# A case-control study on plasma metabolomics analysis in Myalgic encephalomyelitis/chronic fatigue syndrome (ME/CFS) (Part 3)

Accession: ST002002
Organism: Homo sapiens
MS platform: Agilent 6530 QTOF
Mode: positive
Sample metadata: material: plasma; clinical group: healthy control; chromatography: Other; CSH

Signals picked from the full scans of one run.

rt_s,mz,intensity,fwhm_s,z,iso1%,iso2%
293,603.533,5.8e4,3,1,48,11
293,863.563,1.5e4,3,1,54,15
293,416.362,1.0e4,4,-,-,-
293,1210.806,9.3e3,3,1,73,34
295,301.142,1.2e4,8,1,24,-
296,732.554,9.7e4,7,1,51,12
296,840.621,1.9e4,5,-,-,-
297,1514.112,1.8e4,4,1,101,-
298,764.524,2.8e4,4,1,52,-
298,1688.997,1.2e4,5,1,102,108
298,782.568,3.3e6,5,1,53,14
298,1564.129,3.5e5,4,1,100,53
298,804.551,1.2e5,5,1,53,-
298,1628.099,2.2e4,4,1,114,61
298,862.510,1.7e4,6,1,57,53
299,1586.109,1.5e4,4,1,110,85
300,705.589,6.5e4,6,1,44,12
300,1590.143,5.8e4,3,1,97,56
302,808.584,4.7e5,5,1,55,16
302,1540.125,1.7e5,4,1,92,-
302,1604.101,1.0e4,3,1,113,-
302,1562.106,9.9e3,4,1,111,-
302,830.566,1.7e4,6,1,58,-
302,537.165,1.1e4,4,-,-,-
303,1567.141,8.2e4,9,-,-,-
303,790.569,2.8e4,5,1,54,30
303,536.163,1.9e4,4,-,-,-
303,1640.994,1.1e4,6,-,-,-
303,760.946,1.8e4,5,-,-,-
303,1159.327,1.6e4,5,2,127,-
303,781.052,1.4e4,5,-,-,-
303,629.549,1.4e4,5,1,56,-
304,758.567,7.2e6,6,1,53,16
304,1516.127,8.0e5,5,1,95,48
304,780.550,2.5e5,6,1,48,-
304,1538.108,6.9e4,4,1,104,-
304,1538.606,1.1e4,4,1,88,-
304,1580.097,4.3e4,6,1,100,53
304,719.595,1.9e4,6,-,-,-
304,1475.146,1.4e4,5,1,103,-
306,717.589,1.7e5,6,1,46,-
306,1521.135,1.1e4,5,-,-,-
306,1641.997,9.9e3,7,1,128,80
307,1542.141,1.6e5,3,1,93,46
307,838.509,1.8e4,8,-,-,-
307,816.615,1.6e4,9,1,71,-
307,1606.113,1.1e4,4,1,105,55
307,740.526,2.0e4,5,1,58,-
307,834.598,2.0e4,11,1,55,-
307,820.583,1.8e4,10,1,58,30
307,280.162,1.0e4,121,-,-,-
313,634.503,1.3e4,4,-,-,-
313,547.397,9.5e3,4,1,35,-
313,818.603,1.9e4,6,1,58,27
313,716.530,1.2e4,4,-,-,-
314,784.583,1.4e6,6,1,52,14
314,766.572,1.7e5,5,1,52,-
314,1568.157,7.7e4,4,1,106,54
314,806.566,5.1e4,6,1,50,-
314,430.379,2.9e4,5,-,-,-
314,1550.145,2.3e4,4,1,98,52
314,1592.156,1.8e4,4,1,92,73
314,748.537,1.4e4,5,1,50,-
314,429.370,1.3e4,5,-,-,-
314,788.581,1.2e4,5,-,-,-
314,429.372,1.1e4,6,-,-,-
315,431.384,1.7e4,5,1,27,-
315,842.637,1.5e4,10,1,71,31
315,864.525,1.2e4,11,1,60,47
315,746.568,3.2e4,5,1,51,-
317,796.584,5.2e4,10,1,52,-
317,792.589,3.4e4,7,1,52,-
317,812.606,1.9e4,15,1,22,-
317,774.576,1.1e4,5,-,-,-
318,810.599,1.2e5,15,-,-,-
319,187.060,1.0e4,186,-,-,-
320,640.587,1.7e4,6,1,56,-
320,768.587,1.4e5,12,1,48,-
321,742.573,1.1e5,6,1,47,-
322,425.196,2.4e4,16,-,-,-
322,439.212,1.7e4,18,1,20,-
324,794.604,1.5e5,6,1,55,18
324,772.584,9.7e4,11,1,50,16
325,724.526,3.4e4,5,1,50,12
326,753.584,1.4e4,5,-,-,-
326,540.534,3.5e4,8,1,39,9
327,834.600,3.7e5,5,1,56,19
327,731.605,2.3e5,6,1,48,12
327,811.603,6.5e4,15,-,-,-
327,856.579,1.4e4,4,1,55,21
327,754.608,1.1e4,6,1,38,-
327,1194.814,5.5e4,4,1,81,38
327,1264.891,3.3e4,4,1,94,41
327,798.598,2.4e4,12,-,-,-
327,492.406,1.3e4,23,-,-,-
327,1221.823,1.0e4,4,1,93,-
327,1585.134,1.0e4,3,1,82,44
328,579.534,3.7e5,5,1,42,10
328,744.589,9.6e4,5,1,51,14
328,751.548,3.4e4,5,1,29,-
328,1502.087,2.0e4,4,1,83,-
328,820.621,1.9e4,6,1,50,25
328,852.666,1.3e4,6,1,61,-
328,752.549,1.1e4,6,-,-,-
329,838.649,3.7e4,5,1,49,16
329,734.569,2.0e5,5,1,46,12
329,770.602,4.8e4,6,1,48,-
329,478.388,4.1e4,47,1,34,-
329,750.545,2.5e4,6,-,-,-
330,780.627,3.7e4,5,1,48,-
330,1511.121,1.1e4,4,1,86,49
332,757.620,5.9e4,6,1,63,-
332,818.635,1.6e4,6,1,68,-
332,1494.140,1.4e4,4,1,92,52
332,759.607,1.3e4,7,-,-,-
332,840.525,1.5e4,6,1,50,44
332,1645.028,9.8e3,4,1,91,89
333,1520.159,1.8e5,4,1,96,48
334,799.602,1.3e4,11,1,35,-
334,1542.146,1.1e4,5,1,96,92
334,760.583,2.3e6,6,1,49,13
334,782.568,8.7e4,6,-,-,-
334,783.584,4.3e4,4,-,-,-
334,1584.132,1.3e4,4,1,75,-
335,1570.175,1.6e5,4,1,99,53
336,792.558,1.4e4,5,1,49,-
336,1634.147,1.1e4,4,1,91,61
336,810.599,1.5e6,5,1,53,15
336,832.581,5.7e4,5,1,50,-
336,1546.173,2.5e4,4,1,92,51
337,1620.190,7.6e4,4,1,101,58
338,836.616,6.2e4,5,1,54,21
338,552.432,2.9e4,5,1,46,14
338,492.404,1.1e4,24,-,-,-
338,890.541,1.0e4,6,-,-,-
339,868.651,1.0e4,5,1,77,28
339,733.620,1.3e4,6,-,-,-
339,797.622,1.0e4,11,-,-,-
340,610.184,1.2e4,5,-,-,-
340,1596.189,4.3e4,8,1,101,62
340,611.183,9.2e3,4,1,63,41
341,782.587,1.2e4,6,-,-,-
343,786.598,2.8e6,6,1,52,14
343,1572.190,2.7e5,5,1,100,53
343,808.582,1.1e5,5,1,54,-
343,1636.158,1.6e4,4,1,105,58
343,1594.169,1.2e4,4,1,102,-
343,1697.056,1.1e4,5,1,99,109
343,809.082,9.3e3,4,-,-,-
344,866.540,1.8e4,7,1,66,55
344,1599.201,1.3e4,10,1,50,26
344,522.595,2.2e4,5,1,32,7
346,844.652,2.0e4,8,1,63,25
346,768.555,4.7e4,5,1,45,-
346,718.572,1.8e4,5,1,46,-
346,745.617,1.6e4,5,1,49,16
347,253.239,1.1e4,43,-,-,-
350,122.058,1.4e4,22,-,-,-
350,532.438,1.2e4,5,1,35,-
350,602.517,1.3e4,5,1,49,25
352,836.615,3.8e4,5,1,52,-
352,744.579,3.8e4,6,1,47,-
352,624.640,2.1e4,5,1,47,-
353,812.615,4.0e5,5,1,52,17
353,794.602,3.3e4,6,1,55,-
353,774.599,3.2e4,6,1,47,-
353,834.597,1.2e4,5,1,58,-
354,720.590,1.9e4,6,1,46,-
355,634.539,1.5e4,5,1,56,15
356,722.525,2.8e4,5,1,45,14
356,746.603,2.7e4,8,1,48,-
356,685.435,1.5e4,5,1,64,17
356,848.505,1.1e4,6,1,71,39
357,750.557,1.3e6,5,1,53,15
357,764.574,5.8e5,5,1,52,15
357,663.454,3.9e5,5,1,49,13
357,707.491,8.0e4,5,1,58,17
357,778.589,6.4e4,5,1,63,28
357,736.542,4.9e4,6,1,52,17
357,1342.921,3.9e4,4,1,94,50
357,680.480,3.8e4,4,1,52,12
357,1325.897,1.1e4,4,1,90,54
357,1214.977,1.1e4,4,1,87,38
357,731.491,9.8e3,5,1,50,28
359,668.618,2.1e4,6,1,45,19
359,574.516,1.8e4,5,1,41,16
360,552.534,2.0e5,5,1,38,10
360,534.523,7.3e4,5,1,45,8
360,639.638,4.9e4,5,1,45,11
360,596.571,3.6e4,4,1,43,10
360,653.654,2.7e4,4,1,56,13
360,797.624,1.9e4,7,1,31,-
360,770.603,1.6e4,8,-,-,-
362,796.619,4.0e4,7,-,-,-
362,822.636,1.2e4,7,1,58,-
365,838.630,2.5e4,5,1,56,19
365,753.562,2.3e4,6,1,33,-
367,759.636,1.4e5,7,1,52,17
367,772.620,1.7e4,11,1,50,-
370,762.604,2.6e4,6,1,56,-
